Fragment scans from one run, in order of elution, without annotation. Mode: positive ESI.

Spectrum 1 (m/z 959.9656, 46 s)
959.9678 | 100
957.9914 | 37
710.5826 | 30
725.9156 | 30
232.8869 | 28
320.8528 | 28
238.8864 | 26
220.9090 | 24
281.8763 | 24
303.8183 | 24
536.7564 | 24
305.9009 | 22
922.0018 | 22
633.5974 | 21
824.3903 | 21
908.4042 | 20
394.8365 | 20
908.4641 | 20
454.7631 | 19
544.6981 | 19
553.6756 | 19
826.0292 | 19
597.6631 | 18
386.8037 | 18
761.5427 | 18
453.7208 | 17
489.9215 | 17
379.7981 | 17

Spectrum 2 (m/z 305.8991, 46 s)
282.8814 | 100
286.9251 | 77
226.9099 | 58
305.8974 | 58
246.8613 | 55
269.8126 | 46
281.0425 | 46
284.3548 | 45
208.8871 | 45
141.9600 | 44
283.8808 | 41
226.8846 | 39
172.8629 | 38
254.8833 | 38
249.9060 | 35
270.1359 | 35
249.1397 | 30
214.9702 | 25
285.0659 | 17
189.0676 | 16
280.9125 | 16
283.9963 | 15
289.8859 | 11

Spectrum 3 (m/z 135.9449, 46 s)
104.0272 | 100
115.9998 | 88
116.9696 | 88
117.9391 | 77
122.0197 | 48

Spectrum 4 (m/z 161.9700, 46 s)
125.9821 | 100
155.9781 | 74
127.0756 | 63
142.9661 | 58
144.0019 | 46
113.9683 | 43
148.0279 | 11

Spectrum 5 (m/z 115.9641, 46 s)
97.9526 | 100

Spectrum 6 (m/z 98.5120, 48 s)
88.0203 | 100
87.0068 | 60
79.0195 | 53

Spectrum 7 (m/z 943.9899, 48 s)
943.9923 | 100
685.7854 | 10
584.0656 | 10
901.6108 | 9
758.6490 | 8
846.7146 | 8
834.8058 | 8
615.9827 | 7
833.7780 | 7
329.2539 | 6
430.3466 | 6
797.9223 | 6
428.8633 | 5
931.0000 | 5
817.9192 | 5
541.6913 | 4

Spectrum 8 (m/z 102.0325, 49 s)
88.0224 | 100
79.0159 | 44
97.0242 | 41

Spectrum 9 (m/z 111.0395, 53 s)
88.0203 | 100
87.0041 | 89
96.0086 | 85
90.0065 | 83
108.0228 | 82
79.0159 | 72
97.0281 | 62
99.0129 | 59

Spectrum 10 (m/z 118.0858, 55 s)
118.0871 | 100
116.9653 | 14
117.1568 | 6

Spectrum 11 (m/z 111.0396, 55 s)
96.0066 | 100
99.0122 | 96
97.0301 | 86
93.0438 | 74

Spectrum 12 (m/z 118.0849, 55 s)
118.0862 | 100
90.0518 | 19
99.9439 | 9

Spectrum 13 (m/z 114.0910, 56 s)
114.0914 | 100

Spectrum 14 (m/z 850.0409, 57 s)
807.9832 | 100
850.0396 | 85
809.0228 | 58
299.9396 | 42
536.6599 | 35
676.0022 | 28
787.9470 | 28
289.9503 | 27
245.9340 | 26
271.9328 | 24
380.8489 | 21
599.6625 | 20
246.9232 | 19
790.7507 | 19
389.9301 | 18
808.0848 | 17
597.1824 | 16
695.9694 | 15
738.6330 | 14
761.1645 | 12
813.7402 | 11
523.9337 | 8
748.2106 | 4

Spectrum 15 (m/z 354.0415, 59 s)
121.9736 | 100
146.9922 | 97
274.0481 | 89
201.9835 | 75
181.0417 | 68
193.0271 | 68
215.0840 | 59
285.2978 | 29

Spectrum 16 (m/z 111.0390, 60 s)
98.5125 | 100
89.5112 | 32
99.0160 | 28
107.5254 | 24
96.0144 | 23
108.5317 | 20
79.0177 | 19
90.5260 | 13
99.5316 | 10
89.8425 | 5

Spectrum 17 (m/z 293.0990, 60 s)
160.0576 | 100
268.9610 | 35
275.2670 | 31
157.0974 | 30
86.0581 | 29
129.0531 | 29
123.0783 | 28
212.9899 | 27
275.1153 | 27
118.0882 | 24
132.0680 | 24
242.8851 | 4

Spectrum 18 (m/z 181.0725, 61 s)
159.9700 | 100
141.9574 | 63
137.0831 | 53
149.9571 | 50
135.0610 | 47
162.0115 | 45
177.9796 | 45
158.9768 | 42
157.9682 | 41
163.9606 | 36
97.9664 | 36
139.9609 | 34
113.9641 | 32
157.9882 | 31
120.9767 | 22
139.9845 | 21
134.9616 | 16
160.1973 | 13
172.0693 | 5

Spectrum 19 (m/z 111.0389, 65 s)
79.0248 | 100
88.0241 | 72
97.0271 | 69
99.0136 | 51
108.0869 | 51
100.0712 | 46

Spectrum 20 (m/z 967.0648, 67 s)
922.0136 | 100
687.5618 | 29
229.9114 | 22
923.0074 | 21
616.7775 | 20
651.8769 | 19
908.6803 | 18
281.1226 | 18
249.9249 | 17
790.0242 | 17
791.0079 | 14
909.9691 | 14
793.1508 | 14
858.9934 | 13
620.7582 | 12
381.9127 | 11
247.9333 | 11
359.3466 | 6
922.6362 | 5
710.2067 | 3

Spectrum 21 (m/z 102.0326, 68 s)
97.0281 | 100
90.0198 | 97
88.0204 | 87
95.0314 | 26

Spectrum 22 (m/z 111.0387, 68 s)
97.0273 | 100
96.0096 | 83
74.9762 | 82
87.0013 | 77
88.0241 | 75
77.9979 | 69
111.0417 | 49

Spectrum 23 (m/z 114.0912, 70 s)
114.0940 | 100
113.3284 | 59

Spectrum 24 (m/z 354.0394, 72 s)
303.1845 | 100
317.7622 | 97
254.0904 | 94
159.0795 | 84
311.0374 | 75
312.0365 | 71
195.0846 | 63
194.0226 | 62
269.0392 | 62
322.9892 | 62
267.0473 | 60
268.0456 | 53
193.0076 | 51
115.1151 | 37
279.2125 | 9

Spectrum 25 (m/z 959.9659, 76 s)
959.9648 | 100
819.8414 | 49
958.0212 | 47
645.8353 | 46
556.5135 | 44
344.9104 | 37
840.8529 | 36
899.9098 | 36
853.8499 | 35
171.0667 | 34
515.7972 | 34
844.8005 | 34
926.7824 | 34
245.0367 | 33
576.0790 | 33
878.8873 | 32
458.5481 | 31
688.9904 | 31
864.9343 | 30
788.6832 | 28
858.8587 | 28
917.1909 | 28
391.9344 | 27
694.9728 | 27
613.9513 | 25
827.6810 | 25
957.9720 | 20
692.6478 | 18

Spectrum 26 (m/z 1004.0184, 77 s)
943.9998 | 100
944.9911 | 49
582.0108 | 47
158.9742 | 40
732.4269 | 34
589.6468 | 33
125.0266 | 29
886.3879 | 29
668.7438 | 27
613.7936 | 24
852.6072 | 23
626.6608 | 21
565.1807 | 21
944.0680 | 21
969.8159 | 21
429.0030 | 17
764.0021 | 15
798.7531 | 14
934.6910 | 14
948.4036 | 13
651.8206 | 13
947.6446 | 11
945.6262 | 9
946.7941 | 5
947.0878 | 5

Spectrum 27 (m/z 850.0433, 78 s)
807.9957 | 100
735.2216 | 52
850.0529 | 48
543.9550 | 45
322.9283 | 43
770.9686 | 41
809.0044 | 39
818.0492 | 39
245.9337 | 38
656.9668 | 38
699.1504 | 38
259.9320 | 36
640.9489 | 36
742.9445 | 33
215.9651 | 33
710.7995 | 28
738.7241 | 27
807.0502 | 24
671.1310 | 20
809.0732 | 18
317.9322 | 14
577.3822 | 12
675.9701 | 10
810.6743 | 10
262.2866 | 8

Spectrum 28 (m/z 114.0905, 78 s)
114.0909 | 100
96.0787 | 27

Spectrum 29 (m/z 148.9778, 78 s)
125.0088 | 100
116.0661 | 60
131.0708 | 54
84.9569 | 51
135.0493 | 51
94.9363 | 46

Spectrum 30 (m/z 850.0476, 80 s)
808.0166 | 100
847.9581 | 31
245.9401 | 31
734.0848 | 28
828.8079 | 27
738.3514 | 27
328.9723 | 26
743.1614 | 25
268.9054 | 24
742.3487 | 24
675.9861 | 23
647.1646 | 22
655.9890 | 22
694.0087 | 22
746.5850 | 22
809.0677 | 21
808.9988 | 18
523.9468 | 18
583.9883 | 18
237.9623 | 17
360.9572 | 17
733.3955 | 17
255.9761 | 16
277.9283 | 16
814.8173 | 16
850.0571 | 16
327.9707 | 16
543.9512 | 16

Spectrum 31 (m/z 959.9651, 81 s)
959.9605 | 100
290.9530 | 36
439.9881 | 29
500.9303 | 28
705.8689 | 27
743.9153 | 24
388.9571 | 23
389.9889 | 22
957.9913 | 21
677.9364 | 18
853.5424 | 18
525.8463 | 17
657.7623 | 17
695.2980 | 17
949.9044 | 12
559.7449 | 4

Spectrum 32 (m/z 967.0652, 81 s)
922.0089 | 100
789.7613 | 55
496.4820 | 55
790.7225 | 48
229.9173 | 45
241.1007 | 45
765.1347 | 45
790.6666 | 44
678.8580 | 40
665.2015 | 38
789.6943 | 38
270.9763 | 37
879.4947 | 36
892.6136 | 34
922.1467 | 34
858.6552 | 32
768.8289 | 31
961.9266 | 31
820.5591 | 30
922.9739 | 30
649.7669 | 29
366.9305 | 26
558.7153 | 26
789.9680 | 26
949.2183 | 26
537.9638 | 25
922.0939 | 25
927.5273 | 25

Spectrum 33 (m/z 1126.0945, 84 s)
205.0963 | 100
922.0214 | 51
188.0694 | 30
923.0101 | 29
887.8506 | 27
921.9821 | 27
922.2432 | 26
206.1008 | 25
227.0866 | 23
414.7695 | 22
1039.9314 | 22
923.1188 | 21
454.9284 | 20
922.0682 | 20
546.9692 | 19
657.0181 | 18
789.9898 | 18
275.0097 | 17
444.9978 | 17
1037.9899 | 17
737.8656 | 14
1037.0614 | 11
409.9414 | 11
146.0656 | 11
664.4019 | 9
924.5629 | 8
558.9550 | 8
205.9838 | 5

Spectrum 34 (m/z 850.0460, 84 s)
807.9953 | 100
808.9876 | 51
809.0424 | 45
379.0082 | 42
299.0725 | 41
693.9849 | 38
847.1771 | 37
850.0491 | 37
519.5016 | 29
582.6826 | 29
367.9288 | 27
286.9554 | 26
481.9110 | 26
583.9789 | 25
726.6174 | 24
783.6946 | 24
563.7922 | 23
685.0200 | 23
602.1475 | 22
307.0215 | 19
376.8440 | 15
834.9376 | 15
273.1272 | 14
780.9867 | 13
494.5747 | 4

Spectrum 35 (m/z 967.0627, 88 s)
922.0209 | 100
365.8803 | 38
923.0015 | 37
923.0952 | 37
931.2488 | 37
321.2411 | 35
175.0365 | 35
410.9566 | 32
789.9572 | 29
790.0634 | 28
677.9659 | 27
922.1414 | 26
542.0432 | 26
635.9667 | 25
685.9833 | 24
924.0190 | 24
662.9836 | 24
347.9818 | 23
417.0725 | 23
426.7129 | 23
839.7068 | 22
924.6481 | 22
269.9890 | 22
952.7744 | 22
622.6318 | 21
790.0074 | 21
790.9911 | 21
759.0106 | 19

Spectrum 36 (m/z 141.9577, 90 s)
118.0147 | 100
125.0956 | 96
102.0115 | 95

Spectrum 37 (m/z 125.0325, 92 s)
106.0033 | 100
125.0289 | 80
79.0141 | 78

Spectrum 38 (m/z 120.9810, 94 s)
79.0194 | 100
88.0203 | 100
84.9606 | 89

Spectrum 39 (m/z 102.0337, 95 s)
79.0159 | 100
88.0217 | 61
97.0241 | 61

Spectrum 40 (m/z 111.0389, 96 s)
99.0108 | 100
74.9727 | 47
90.8591 | 19
87.0049 | 16

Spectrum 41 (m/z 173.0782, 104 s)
173.0818 | 100
162.0064 | 47
132.0011 | 41
84.9588 | 35
114.0921 | 28

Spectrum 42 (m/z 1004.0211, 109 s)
943.9899 | 100
498.9568 | 64
922.1407 | 54
176.0531 | 47
852.4509 | 47
726.7300 | 43
565.0533 | 42
365.0365 | 40
787.0095 | 40
838.1115 | 40
945.9887 | 40
742.9993 | 37
927.7877 | 37
899.0278 | 35
1000.3447 | 35
339.1641 | 32
938.0614 | 32
956.8098 | 32
520.8438 | 31
647.8022 | 31
944.9781 | 30
692.7632 | 29
801.0811 | 29
763.8760 | 28
947.0637 | 26
693.2028 | 25
811.7846 | 25
1001.8165 | 23

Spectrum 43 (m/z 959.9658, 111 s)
959.9745 | 100
957.9804 | 38
949.9786 | 26
758.3646 | 25
753.2874 | 21
848.8740 | 20
958.1821 | 20
418.9504 | 17
631.1782 | 17
958.0345 | 17
629.0374 | 14
912.3036 | 12
874.1561 | 12
751.8749 | 11
824.7904 | 11
821.0266 | 10
825.0074 | 6
761.5048 | 4
148.1490 | 3

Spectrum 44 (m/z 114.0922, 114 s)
114.0915 | 100
108.5399 | 47

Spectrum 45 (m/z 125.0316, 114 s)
113.0364 | 100
106.9942 | 66
113.1104 | 19

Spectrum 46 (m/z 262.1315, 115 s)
156.1022 | 100
262.1330 | 95
223.0603 | 90
189.0456 | 57
130.9365 | 41

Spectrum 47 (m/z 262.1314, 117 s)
262.1330 | 100
201.0548 | 74
204.0255 | 53
220.9838 | 38
187.0719 | 33
190.0035 | 16

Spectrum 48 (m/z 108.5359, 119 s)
98.5114 | 100
87.0030 | 30
97.5126 | 28
107.0189 | 6

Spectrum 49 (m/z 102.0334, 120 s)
88.0226 | 100
97.0274 | 63
84.0542 | 36
100.0314 | 27
83.0112 | 24
85.0229 | 20

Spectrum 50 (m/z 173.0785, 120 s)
173.0810 | 100
114.0893 | 50
95.0817 | 47
157.0825 | 47
153.9563 | 39
139.0804 | 15

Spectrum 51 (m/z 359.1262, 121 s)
151.0756 | 100
181.0865 | 90
163.0767 | 46
137.0551 | 39
331.2081 | 29
175.0390 | 28
182.0863 | 26
153.1015 | 24
161.0135 | 22
338.8969 | 19
183.0129 | 18
229.1252 | 17
285.1297 | 17
343.2253 | 15
163.1851 | 6
331.2335 | 5

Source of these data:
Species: Homo sapiens
Instrument: maXis
Sample: clinical group: healthy; method: C18 positive ESI, maXis Q-TOF; material: skin swab, Armpit; treatment: personal products before study; time: week 0.5
Study: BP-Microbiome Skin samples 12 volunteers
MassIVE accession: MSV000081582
